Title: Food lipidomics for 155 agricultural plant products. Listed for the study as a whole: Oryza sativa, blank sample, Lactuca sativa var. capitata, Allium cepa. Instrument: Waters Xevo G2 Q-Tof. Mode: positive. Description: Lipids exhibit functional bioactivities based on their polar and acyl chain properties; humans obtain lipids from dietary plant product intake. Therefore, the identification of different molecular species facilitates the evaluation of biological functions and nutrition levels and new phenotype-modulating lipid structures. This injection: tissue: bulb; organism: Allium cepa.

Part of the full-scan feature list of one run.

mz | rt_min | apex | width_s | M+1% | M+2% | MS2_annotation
149.933 | 0.19 | 1.0e3 | 4 | - | - |
689.209 | 0.22 | 3.8e3 | 2 | - | - |
527.157 | 0.24 | 9.7e3 | 4 | - | - |
203.053 | 0.25 | 9.0e4 | 5 | 7 | - |
365.105 | 0.25 | 2.9e4 | 5 | 14 | - |
381.078 | 0.25 | 9.5e3 | 6 | 16 | 10 |
325.113 | 0.25 | 2.1e3 | 4 | - | - |
163.061 | 0.25 | 1.5e3 | 5 | - | - |
233.062 | 0.25 | 1.5e3 | 4 | - | - |
289.089 | 0.25 | 1.4e3 | 4 | - | - |
465.101 | 0.27 | 1.9e4 | 7 | 21 | 3 | C21H21O12+
219.027 | 0.27 | 5.3e3 | 4 | - | - |
180.087 | 0.27 | 5.2e3 | 5 | - | - |
127.040 | 0.27 | 4.5e3 | 5 | - | - |
145.051 | 0.27 | 4.2e3 | 5 | - | - |
359.024 | 0.27 | 3.0e3 | 4 | - | - |
118.088 | 0.27 | 1.8e3 | 5 | - | - |
198.097 | 0.27 | 1.6e3 | 4 | - | - |
543.130 | 0.27 | 1.6e3 | 5 | - | - |
120.082 | 0.27 | 1.0e3 | 6 | - | - |
175.120 | 0.29 | 8.8e3 | 4 | - | - |
503.050 | 0.29 | 3.5e3 | 8 | - | - |
132.103 | 0.29 | 2.2e3 | 7 | - | - |
179.020 | 0.29 | 1.9e3 | 5 | - | - |
115.074 | 0.29 | 1.8e3 | 9 | - | - |
178.055 | 0.29 | 1.5e3 | 8 | - | - |
183.016 | 0.29 | 1.3e3 | 4 | - | - |
153.037 | 0.29 | 1.2e3 | 8 | - | - |
188.071 | 0.31 | 9.2e3 | 7 | - | - |
205.097 | 0.31 | 7.6e3 | 7 | - | - |
503.058 | 0.31 | 3.8e3 | 9 | 18 | 32 |
357.032 | 0.31 | 2.8e3 | 6 | - | - |
133.015 | 0.31 | 2.8e3 | 6 | 9 | - |
166.087 | 0.31 | 2.6e3 | 6 | - | - |
130.051 | 0.31 | 2.3e3 | 4 | - | - |
161.010 | 0.31 | 2.1e3 | 10 | - | - |
501.033 | 0.31 | 1.6e3 | 8 | 23 | - |
147.077 | 0.31 | 1.5e3 | 5 | - | - |
341.036 | 0.31 | 1.4e3 | 9 | - | - |
182.084 | 0.31 | 1.4e3 | 8 | - | - |
275.020 | 0.32 | 6.9e3 | 10 | - | - |
253.038 | 0.32 | 5.8e3 | 6 | - | - |
373.008 | 0.32 | 4.6e3 | 8 | - | - |
267.018 | 0.32 | 1.1e3 | 10 | - | - |
415.058 | 0.32 | 1.1e3 | 8 | - | - |
113.042 | 0.35 | 1.9e4 | 9 | 7 | 5 |
131.053 | 0.35 | 1.2e4 | 10 | 9 | - |
535.028 | 0.35 | 1.3e3 | 9 | - | - |
354.990 | 0.35 | 1.2e3 | 8 | - | - |
115.058 | 0.35 | 1.2e3 | 8 | - | - |
301.008 | 0.35 | 1.1e3 | 5 | - | - |
145.014 | 0.37 | 1.9e4 | 7 | 8 | 10 | C6H9S2+
235.028 | 0.37 | 1.1e4 | 7 | 17 | 12 |
163.025 | 0.37 | 1.0e4 | 8 | 10 | 7 |
205.071 | 0.37 | 7.4e3 | 5 | - | - |
122.994 | 0.37 | 6.4e3 | 7 | - | - |
282.994 | 0.37 | 5.6e3 | 8 | - | - |
101.042 | 0.37 | 2.3e3 | 9 | - | - |
360.934 | 0.37 | 1.3e3 | 7 | - | - |
136.955 | 0.37 | 1.2e3 | 11 | - | - |
104.982 | 0.37 | 1.1e3 | 8 | - | - |
129.037 | 0.39 | 7.3e3 | 8 | 9 | - |
323.024 | 0.39 | 6.8e3 | 7 | - | - |
285.007 | 0.39 | 3.0e3 | 9 | - | - |
395.027 | 0.39 | 2.9e3 | 8 | - | - |
482.919 | 0.39 | 2.1e3 | 7 | - | - |
307.029 | 0.39 | 1.2e3 | 6 | - | - |
111.026 | 0.39 | 1.2e3 | 7 | - | - |
174.970 | 0.41 | 2.6e3 | 7 | - | - |
236.029 | 0.41 | 1.3e3 | 8 | - | - |
192.983 | 0.41 | 1.2e3 | 9 | - | - |
144.978 | 0.41 | 1.2e3 | 8 | - | - |
305.015 | 0.41 | 1.1e3 | 4 | - | - |
209.099 | 0.41 | 9.9e2 | 7 | - | - |
325.038 | 0.44 | 3.7e3 | 11 | - | - |
397.041 | 0.45 | 2.5e3 | 4 | 16 | - |
194.997 | 0.46 | 1.9e3 | 8 | 8 | - |
311.945 | 0.46 | 1.1e3 | 5 | - | - |
197.001 | 0.46 | 1.0e3 | 5 | - | - |
395.032 | 0.47 | 1.2e3 | 2 | - | - |
432.933 | 0.48 | 1.3e3 | 3 | - | - |
309.948 | 0.49 | 1.4e3 | 3 | - | - |
430.930 | 0.49 | 1.2e3 | 2 | - | - |
311.948 | 0.49 | 1.9e3 | 3 | - | - |
176.986 | 0.51 | 3.8e3 | 7 | - | - |
316.983 | 0.53 | 1.6e3 | 4 | - | - |
249.205 | 0.55 | 1.2e3 | 5 | - | - |
357.013 | 0.61 | 2.7e3 | 9 | - | - |
267.001 | 0.61 | 1.3e3 | 8 | - | - |
576.942 | 0.61 | 1.3e3 | 5 | - | - |
266.999 | 0.79 | 1.4e3 | 10 | - | - |
388.983 | 0.79 | 1.2e3 | 7 | - | - |
288.289 | 0.80 | 1.1e3 | 6 | - | - |
144.982 | 0.80 | 9.9e2 | 19 | - | - |
342.922 | 0.82 | 1.7e3 | 4 | 12 | 10 |
266.994 | 0.82 | 1.4e3 | 2 | - | - |
267.001 | 0.84 | 1.9e3 | 6 | - | - |
340.925 | 0.85 | 1.9e3 | 7 | - | - |
129.036 | 0.85 | 1.1e3 | 3 | - | - |
576.950 | 0.87 | 1.1e3 | 4 | - | - |
